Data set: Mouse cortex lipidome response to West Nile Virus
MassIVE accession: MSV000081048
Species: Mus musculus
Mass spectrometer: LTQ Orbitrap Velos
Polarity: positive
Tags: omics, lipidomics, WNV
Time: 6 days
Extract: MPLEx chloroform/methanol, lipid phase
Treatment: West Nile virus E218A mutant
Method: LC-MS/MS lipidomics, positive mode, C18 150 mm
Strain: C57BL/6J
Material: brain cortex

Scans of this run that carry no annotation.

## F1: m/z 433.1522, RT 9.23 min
strong (>30%): 320.9561 377.0626 388.2065
medium (5-30%): 215.0699 223.0258 245.0602 279.0898 322.8877 335.1572 387.1811

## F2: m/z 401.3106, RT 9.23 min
strong (>30%): 214.1798 215.1828 365.3185 383.3287
medium (5-30%): 95.0853 170.1528 189.1188 233.0831 251.0972 263.2193 316.0991 342.7454 383.2670 390.4119

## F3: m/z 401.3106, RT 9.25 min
strong (>30%): 365.2408 383.3181 401.3143
medium (5-30%): 207.0055 214.0043 277.0128 300.1725 348.2311 356.7886 384.2507
weak (<5%): 122.9614 267.2611 269.1511 359.2700

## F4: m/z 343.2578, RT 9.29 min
strong (>30%): 172.1547 181.1172 294.2407 325.2395
medium (5-30%): 152.0960 184.0870 194.0428 243.0452 266.7683 283.1020 297.0391 299.2729
weak (<5%): 183.2255 300.3428

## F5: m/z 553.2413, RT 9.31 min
strong (>30%): 495.2407
medium (5-30%): 294.1623 449.4625 455.2592 463.4094 477.4687 493.3280 509.1460 512.0890 534.5765 535.4285 536.3352 544.4791
weak (<5%): 468.3604

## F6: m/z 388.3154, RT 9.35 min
strong (>30%): 332.1331
medium (5-30%): 175.0151 176.0183 276.0705 331.1296
weak (<5%): 231.0775 232.0810 275.0670

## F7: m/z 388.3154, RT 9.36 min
strong (>30%): 332.1286 343.1634
medium (5-30%): 278.2246 331.1181
weak (<5%): 296.2946

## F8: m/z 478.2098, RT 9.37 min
strong (>30%): 433.1168
medium (5-30%): 459.5208 460.2995 461.1884
weak (<5%): 423.1451

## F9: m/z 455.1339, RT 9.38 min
strong (>30%): 455.1349
medium (5-30%): 221.1102
weak (<5%): 130.0310 143.0823 222.1139 265.1093 314.8364 375.1674 392.2491 401.3988 409.2702 437.3052 439.4362 445.3982

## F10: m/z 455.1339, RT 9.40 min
strong (>30%): 375.2262 409.3322 437.3436
medium (5-30%): 233.0818 284.2462 355.3902 376.1357 391.2467 399.0384 410.3911 412.1221 420.3526 425.2617 438.3067

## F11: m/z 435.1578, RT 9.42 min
strong (>30%): 320.9538 322.9271 324.9697 379.0718 390.1759 417.3358
medium (5-30%): 210.8936 279.1141 281.1712 322.0959 337.2125 378.0657 389.1968 418.3500

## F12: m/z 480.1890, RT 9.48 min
strong (>30%): 164.9203 407.1004
medium (5-30%): 90.0798 94.0683 123.1176 128.9531 174.1994 221.1602 309.2532 341.1785 400.1727 462.3693 462.4107 463.1659

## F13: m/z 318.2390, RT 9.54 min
strong (>30%): 318.2436
medium (5-30%): 300.2514
weak (<5%): 170.9944 199.1700 203.9606 208.9656 262.2345 272.0482 286.1273 301.2003

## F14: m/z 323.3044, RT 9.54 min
strong (>30%): 235.0801 305.1579
medium (5-30%): 180.0382 182.1535 206.0536 224.0640 224.1006 243.2101 261.2204 278.2469 291.2421 306.1420 306.2058 306.2410

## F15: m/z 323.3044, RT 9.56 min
strong (>30%): 305.1279
medium (5-30%): 235.0856 278.1741 291.2800 306.2042

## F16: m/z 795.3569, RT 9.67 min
strong (>30%): 409.1327
medium (5-30%): 465.2847 652.4297 654.5637 686.0891 697.6180 737.4653 759.6304 777.4503
weak (<5%): 384.1297 780.6772

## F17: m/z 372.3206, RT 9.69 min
strong (>30%): 260.1992 327.2394 354.1833 355.2828 356.2310 372.3261
medium (5-30%): 206.2288 259.2026 286.8042 302.7225 309.1673 328.1824 336.3190 337.2919

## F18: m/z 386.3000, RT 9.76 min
strong (>30%): 323.2336 341.1586
medium (5-30%): 185.1894 295.3051 368.4171
weak (<5%): 331.2354 350.3042 369.2588

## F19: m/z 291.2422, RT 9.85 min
strong (>30%): 205.9887 273.1932 274.1971
medium (5-30%): 137.0032 151.0984 163.0867 170.0641 208.0504 221.1995 235.0934 245.2138 247.1388 255.2041 263.1480

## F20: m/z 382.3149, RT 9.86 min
strong (>30%): 103.0751 364.3308
medium (5-30%): 295.2734
weak (<5%): 119.0703 364.2258

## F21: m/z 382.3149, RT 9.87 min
strong (>30%): 103.0502 175.0729 364.3445
medium (5-30%): 220.1380 237.1024 295.2072 307.2177 319.2674 324.2713 336.3085 337.3027 362.0891 365.3691
weak (<5%): 250.0910

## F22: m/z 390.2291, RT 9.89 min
strong (>30%): 220.0018 237.1115 249.1378 293.0592 345.1656 359.2299 372.2305 373.2209
medium (5-30%): 184.1545 278.2153 307.2704 327.1635 344.2452 354.2682

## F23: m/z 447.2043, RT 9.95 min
strong (>30%): 353.1868 447.2047
medium (5-30%): 165.0307 297.1242 391.1424 413.3037
weak (<5%): 241.0616 430.3303

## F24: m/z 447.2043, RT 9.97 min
strong (>30%): 353.1696 391.1186 430.3396
medium (5-30%): 429.2830

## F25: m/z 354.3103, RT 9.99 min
strong (>30%): 103.0236 175.1364 337.2813
medium (5-30%): 267.0110 336.2674

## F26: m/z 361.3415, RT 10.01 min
strong (>30%): 316.2119 343.2799
medium (5-30%): 218.0471 223.0692 329.1805 333.0129 344.1790 359.2877
weak (<5%): 137.0486 187.1337 231.1288 269.1022 277.2050 317.1586

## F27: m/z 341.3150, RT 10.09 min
strong (>30%): 341.3190
medium (5-30%): 196.0813 278.3111 293.2230 324.3187
weak (<5%): 114.1122 152.1640 180.1501 199.1413 210.1353 252.2259 275.3135 294.2259 323.3636

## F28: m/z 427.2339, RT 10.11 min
strong (>30%): 269.1548
medium (5-30%): 111.0505 129.0119 287.1792 409.1306

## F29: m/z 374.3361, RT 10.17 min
strong (>30%): 275.1976 276.1754 293.2760 356.2933
medium (5-30%): 150.1037 180.1266 218.0882 234.1314 258.2117 311.2107 327.2167 328.0927 329.2272 336.2975

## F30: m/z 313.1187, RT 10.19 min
strong (>30%): 83.0223 257.0202
medium (5-30%): 174.9750 227.1199 295.2737 296.3079
weak (<5%): 231.0993 243.1511
